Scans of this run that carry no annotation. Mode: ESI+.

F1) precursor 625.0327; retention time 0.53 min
ion 622.0286: 1.00; ion 623.0302: 0.33; ion 540.0049: 0.13; ion 477.9889: 0.06; ion 558.0137: 0.06; ion 393.9720: 0.05; ion 541.0071: 0.04; ion 475.9932: 0.04
ion 455.9859: 0.03; ion 413.9766: 0.03

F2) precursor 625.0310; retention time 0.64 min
ion 622.0286: 1.00; ion 623.0308: 0.39; ion 540.0060: 0.14; ion 477.9891: 0.07; ion 558.0157: 0.06; ion 475.9944: 0.06; ion 393.9713: 0.05; ion 455.9855: 0.05
ion 541.0084: 0.05; ion 415.9692: 0.03; ion 413.9745: 0.03; ion 289.9410: 0.03; ion 331.9532: 0.03

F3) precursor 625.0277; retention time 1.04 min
ion 622.0287: 1.00; ion 623.0302: 0.32; ion 540.0056: 0.14; ion 477.9898: 0.06; ion 558.0171: 0.04; ion 393.9712: 0.04; ion 331.9530: 0.04; ion 541.0073: 0.04
ion 455.9870: 0.03; ion 415.9722: 0.03

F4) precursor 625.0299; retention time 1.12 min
ion 622.0284: 1.00; ion 623.0307: 0.35; ion 540.0046: 0.12; ion 477.9886: 0.07; ion 558.0138: 0.06; ion 393.9700: 0.05; ion 475.9910: 0.05; ion 541.0078: 0.04
ion 413.9762: 0.03; ion 455.9866: 0.03

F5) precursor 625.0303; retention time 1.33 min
ion 622.0292: 1.00; ion 623.0315: 0.34; ion 540.0062: 0.15; ion 477.9886: 0.07; ion 558.0141: 0.06; ion 475.9939: 0.05; ion 393.9695: 0.05; ion 541.0060: 0.04
ion 455.9882: 0.04; ion 289.9435: 0.03; ion 331.9536: 0.03

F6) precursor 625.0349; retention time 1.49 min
ion 622.0287: 1.00; ion 623.0318: 0.33; ion 540.0058: 0.14; ion 477.9925: 0.06; ion 393.9695: 0.05; ion 541.0119: 0.04; ion 331.9533: 0.04; ion 558.0146: 0.04
ion 475.9894: 0.03; ion 415.9724: 0.03

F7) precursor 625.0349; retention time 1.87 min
ion 622.0287: 1.00; ion 623.0312: 0.40; ion 540.0050: 0.14; ion 477.9868: 0.08; ion 558.0159: 0.05; ion 475.9946: 0.05; ion 393.9707: 0.05; ion 455.9852: 0.04
ion 413.9757: 0.04; ion 541.0106: 0.04

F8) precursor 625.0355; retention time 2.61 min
ion 622.0294: 1.00; ion 623.0319: 0.32; ion 540.0050: 0.16; ion 477.9894: 0.07; ion 558.0171: 0.06; ion 393.9694: 0.06; ion 475.9937: 0.05; ion 289.9423: 0.04
ion 413.9733: 0.04; ion 455.9880: 0.04; ion 541.0087: 0.03; ion 415.9699: 0.03

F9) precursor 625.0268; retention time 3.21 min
ion 622.0292: 1.00; ion 623.0306: 0.34; ion 540.0051: 0.13; ion 393.9728: 0.07; ion 477.9870: 0.06; ion 475.9927: 0.05; ion 541.0044: 0.05; ion 558.0166: 0.04
ion 415.9698: 0.03; ion 455.9847: 0.03

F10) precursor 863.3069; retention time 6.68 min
ion 622.0268: 1.00; ion 242.2853: 0.37; ion 623.0327: 0.19; ion 154.9331: 0.15; ion 376.2233: 0.13; ion 245.0747: 0.11; ion 138.9043: 0.11; ion 240.0847: 0.11
ion 310.8630: 0.11; ion 703.6828: 0.11; ion 172.0975: 0.10; ion 239.0956: 0.10; ion 403.9164: 0.10; ion 578.8146: 0.10; ion 708.7276: 0.10; ion 787.7885: 0.10
ion 840.9856: 0.10; ion 536.7760: 0.10

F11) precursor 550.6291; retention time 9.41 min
ion 550.6308: 1.00; ion 84.9627: 0.08; ion 158.0847: 0.08; ion 213.0152: 0.08; ion 301.1427: 0.08; ion 172.1018: 0.07; ion 438.1990: 0.07; ion 185.8961: 0.07
ion 177.0175: 0.07; ion 135.1149: 0.07; ion 162.9967: 0.07; ion 298.3568: 0.07; ion 311.0786: 0.07; ion 193.0482: 0.06; ion 243.9439: 0.06; ion 109.0983: 0.06
ion 259.1636: 0.06; ion 548.6174: 0.06

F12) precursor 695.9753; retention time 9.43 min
ion 87.0462: 1.00; ion 145.0858: 0.35; ion 203.1281: 0.29; ion 319.2076: 0.29; ion 693.4604: 0.24; ion 184.9353: 0.24; ion 117.1159: 0.23; ion 226.9612: 0.22
ion 694.4569: 0.22; ion 200.1256: 0.21; ion 162.9987: 0.21; ion 417.2528: 0.20; ion 649.4077: 0.20; ion 311.3013: 0.20; ion 117.0944: 0.19; ion 359.2072: 0.19
ion 457.2723: 0.19; ion 511.2494: 0.19

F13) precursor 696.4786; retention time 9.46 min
ion 87.0488: 1.00; ion 311.3011: 0.89; ion 242.8526: 0.82; ion 175.1297: 0.80; ion 55.9004: 0.77; ion 475.2991: 0.77; ion 230.9639: 0.75; ion 312.3084: 0.73
ion 457.3118: 0.73; ion 272.3061: 0.72; ion 153.0054: 0.71; ion 158.9671: 0.71; ion 190.9112: 0.69; ion 191.0898: 0.68; ion 89.0586: 0.67; ion 264.2707: 0.66
ion 354.0757: 0.66; ion 149.9521: 0.65

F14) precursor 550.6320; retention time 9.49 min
ion 550.6312: 1.00; ion 184.8904: 0.16; ion 204.9225: 0.08; ion 399.2511: 0.07; ion 240.0803: 0.07; ion 303.0610: 0.07; ion 268.0295: 0.07; ion 548.3635: 0.07
ion 117.0903: 0.07; ion 270.0477: 0.07; ion 172.1303: 0.07; ion 254.1138: 0.07; ion 166.0894: 0.07; ion 242.8467: 0.07; ion 97.0649: 0.06; ion 135.0090: 0.06
ion 194.0775: 0.06; ion 398.2191: 0.06

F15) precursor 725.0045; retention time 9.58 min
ion 87.0455: 1.00; ion 117.0880: 0.34; ion 203.1325: 0.34; ion 313.2017: 0.33; ion 261.1761: 0.29; ion 319.2083: 0.27; ion 707.4588: 0.26; ion 359.2247: 0.26
ion 417.2485: 0.25; ion 99.0832: 0.24; ion 245.0679: 0.24; ion 357.2365: 0.24; ion 233.1805: 0.23; ion 531.3167: 0.22; ion 708.4709: 0.21; ion 722.4794: 0.21
ion 157.1336: 0.20; ion 365.2173: 0.20

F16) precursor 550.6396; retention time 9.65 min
ion 550.6366: 1.00; ion 163.0006: 0.13; ion 158.9652: 0.10; ion 186.1153: 0.09; ion 396.3055: 0.08; ion 533.7460: 0.07; ion 132.9900: 0.07; ion 239.1553: 0.07
ion 90.9815: 0.07; ion 209.0830: 0.07; ion 481.2706: 0.07; ion 158.0892: 0.07; ion 548.4033: 0.07; ion 299.0734: 0.07; ion 207.0587: 0.07; ion 235.1147: 0.07
ion 109.1038: 0.07; ion 130.0832: 0.07

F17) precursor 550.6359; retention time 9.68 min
ion 550.6367: 1.00; ion 298.3478: 0.09; ion 415.1203: 0.08; ion 184.8940: 0.07; ion 274.9819: 0.07; ion 238.0432: 0.06; ion 316.2040: 0.06; ion 114.1310: 0.06
ion 149.0093: 0.06; ion 90.9771: 0.06; ion 213.0128: 0.06; ion 262.7209: 0.06; ion 328.8985: 0.06; ion 301.1578: 0.06; ion 153.1248: 0.06; ion 157.0857: 0.06
ion 172.0924: 0.06; ion 207.1469: 0.06

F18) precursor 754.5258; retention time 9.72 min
ion 203.1365: 1.00; ion 87.0460: 0.86; ion 101.0721: 0.51; ion 320.2287: 0.41; ion 457.2861: 0.38; ion 88.0513: 0.37; ion 117.0945: 0.37; ion 200.1286: 0.33
ion 89.0500: 0.31; ion 341.1994: 0.31; ion 417.2520: 0.30; ion 146.0960: 0.30; ion 226.9655: 0.29; ion 715.5395: 0.29; ion 199.9746: 0.28; ion 144.0752: 0.28
ion 230.1571: 0.28; ion 337.8888: 0.28

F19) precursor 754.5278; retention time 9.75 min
ion 87.0463: 1.00; ion 252.8784: 0.41; ion 117.0933: 0.38; ion 319.2154: 0.37; ion 341.1908: 0.36; ion 107.9688: 0.33; ion 145.0883: 0.30; ion 157.1252: 0.27
ion 733.4877: 0.26; ion 101.0941: 0.26; ion 203.1308: 0.25; ion 515.3238: 0.25; ion 533.3464: 0.22; ion 175.1376: 0.22; ion 591.3887: 0.22; ion 146.0934: 0.21
ion 262.1787: 0.21; ion 200.1271: 0.20

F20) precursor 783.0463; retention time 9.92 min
ion 203.1304: 1.00; ion 87.0464: 0.84; ion 204.1310: 0.67; ion 145.0883: 0.55; ion 117.0935: 0.54; ion 707.4660: 0.52; ion 226.9557: 0.47; ion 417.2515: 0.44
ion 261.1762: 0.43; ion 747.4997: 0.41; ion 319.2155: 0.41; ion 175.1369: 0.38; ion 165.0137: 0.31; ion 341.2001: 0.31; ion 649.4301: 0.31; ion 407.3095: 0.31
ion 263.1849: 0.30; ion 88.0529: 0.29

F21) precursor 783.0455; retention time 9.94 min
ion 87.0464: 1.00; ion 233.1785: 0.28; ion 762.5300: 0.27; ion 117.0929: 0.26; ion 226.9567: 0.26; ion 203.1329: 0.25; ion 243.9471: 0.21; ion 649.4093: 0.19
ion 261.1796: 0.17; ion 319.2083: 0.17; ion 342.1938: 0.17; ion 200.1222: 0.16; ion 229.1484: 0.16; ion 341.1263: 0.15; ion 604.4233: 0.15; ion 175.1329: 0.14
ion 132.9919: 0.14; ion 178.1131: 0.14

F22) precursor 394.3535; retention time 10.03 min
ion 394.3534: 1.00; ion 134.0998: 0.21; ion 323.2650: 0.05; ion 322.2564: 0.03; ion 158.9685: 0.01; ion 90.9789: 0.01; ion 135.1004: 0.01; ion 132.9943: 0.01
ion 282.2238: 0.01; ion 135.1741: 0.01; ion 150.0289: 0.01; ion 259.1343: 0.01; ion 68.9638: 0.01; ion 134.0693: 0.01; ion 238.1107: 0.01; ion 107.0721: 0.01
ion 336.3668: 0.01; ion 233.1523: 0.01

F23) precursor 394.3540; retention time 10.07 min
ion 394.3535: 1.00; ion 134.0990: 0.17; ion 90.9770: 0.15; ion 158.9701: 0.08; ion 95.9059: 0.07; ion 226.9448: 0.06; ion 240.0812: 0.06; ion 268.0807: 0.06
ion 391.2087: 0.06; ion 279.1612: 0.06; ion 322.2562: 0.06; ion 170.0932: 0.05; ion 379.3128: 0.05; ion 102.8808: 0.05; ion 96.0189: 0.05; ion 221.1281: 0.05
ion 161.0248: 0.05; ion 283.2278: 0.05

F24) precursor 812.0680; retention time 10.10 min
ion 203.1329: 1.00; ion 359.2076: 0.71; ion 87.0454: 0.69; ion 200.1267: 0.64; ion 157.1300: 0.62; ion 118.0972: 0.56; ion 117.0905: 0.43; ion 233.1796: 0.42
ion 487.3258: 0.37; ion 528.3852: 0.37; ion 175.1384: 0.34; ion 399.2426: 0.34; ion 319.2174: 0.33; ion 707.4615: 0.33; ion 573.3680: 0.33; ion 229.1470: 0.32
ion 291.2184: 0.32; ion 438.2869: 0.32

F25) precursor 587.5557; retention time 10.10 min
ion 587.5568: 1.00; ion 229.0878: 0.07; ion 147.8674: 0.06; ion 252.8919: 0.06; ion 135.0080: 0.06; ion 269.8735: 0.06; ion 584.9329: 0.06; ion 101.0621: 0.06
ion 72.0095: 0.06; ion 105.9949: 0.06; ion 277.1585: 0.06; ion 162.0221: 0.06; ion 148.9814: 0.05; ion 271.1552: 0.05; ion 325.2103: 0.05; ion 385.1809: 0.05
ion 402.0634: 0.05; ion 585.5965: 0.05

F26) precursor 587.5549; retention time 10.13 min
ion 587.5547: 1.00; ion 283.2693: 0.07; ion 226.9595: 0.07; ion 117.0911: 0.06; ion 584.6187: 0.05; ion 216.9737: 0.05; ion 175.1359: 0.05; ion 294.8831: 0.05
ion 261.2569: 0.05; ion 386.2465: 0.05; ion 459.5331: 0.05; ion 217.0050: 0.05; ion 271.0372: 0.05; ion 289.1087: 0.05; ion 309.1005: 0.05; ion 256.2177: 0.05
ion 417.2222: 0.04; ion 299.1998: 0.04

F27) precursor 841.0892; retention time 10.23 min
ion 87.0459: 1.00; ion 203.1304: 0.80; ion 115.0781: 0.43; ion 319.2157: 0.39; ion 233.1803: 0.34; ion 261.1730: 0.34; ion 258.1657: 0.33; ion 101.0962: 0.28
ion 649.4335: 0.28; ion 205.1093: 0.28; ion 417.2562: 0.26; ion 823.5396: 0.25; ion 200.1283: 0.23; ion 839.5695: 0.23; ion 820.5611: 0.22; ion 400.2562: 0.21
ion 117.0939: 0.21; ion 298.9760: 0.20

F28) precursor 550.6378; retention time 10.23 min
ion 550.6367: 1.00; ion 298.3535: 0.17; ion 81.0699: 0.12; ion 189.0582: 0.10; ion 89.0632: 0.09; ion 158.9712: 0.09; ion 184.8913: 0.09; ion 107.9679: 0.09
ion 163.0156: 0.09; ion 279.1512: 0.08; ion 548.3397: 0.08; ion 342.9136: 0.08; ion 343.1345: 0.08; ion 249.1183: 0.08; ion 198.9977: 0.08; ion 237.1151: 0.08
ion 246.0406: 0.08; ion 305.2199: 0.08

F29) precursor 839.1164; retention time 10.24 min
ion 203.1321: 1.00; ion 261.1714: 0.85; ion 87.0450: 0.84; ion 200.1253: 0.67; ion 117.0920: 0.53; ion 417.2437: 0.43; ion 145.0875: 0.39; ion 175.1381: 0.37
ion 291.2240: 0.32; ion 708.4539: 0.27; ion 319.2158: 0.25; ion 200.1688: 0.24; ion 206.1526: 0.24; ion 158.9672: 0.22; ion 146.1154: 0.19; ion 823.5473: 0.19
ion 226.9528: 0.19; ion 229.1433: 0.18

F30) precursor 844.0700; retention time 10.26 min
ion 844.0677: 1.00; ion 203.1304: 0.42; ion 87.0454: 0.24; ion 261.1755: 0.17; ion 359.2145: 0.17; ion 175.1362: 0.16; ion 200.1282: 0.16; ion 821.0569: 0.15
ion 429.2969: 0.15; ion 157.1283: 0.14; ion 534.3447: 0.14; ion 332.2401: 0.12; ion 371.2456: 0.11; ion 457.2910: 0.11; ion 591.3831: 0.11; ion 288.0557: 0.10
ion 341.1959: 0.10; ion 533.3354: 0.10

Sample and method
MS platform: maXis
Study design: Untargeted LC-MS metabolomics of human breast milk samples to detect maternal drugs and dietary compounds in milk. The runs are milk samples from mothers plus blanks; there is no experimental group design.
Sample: run type: blank; method: RPLC positive mode, maXis impact HD
Dataset: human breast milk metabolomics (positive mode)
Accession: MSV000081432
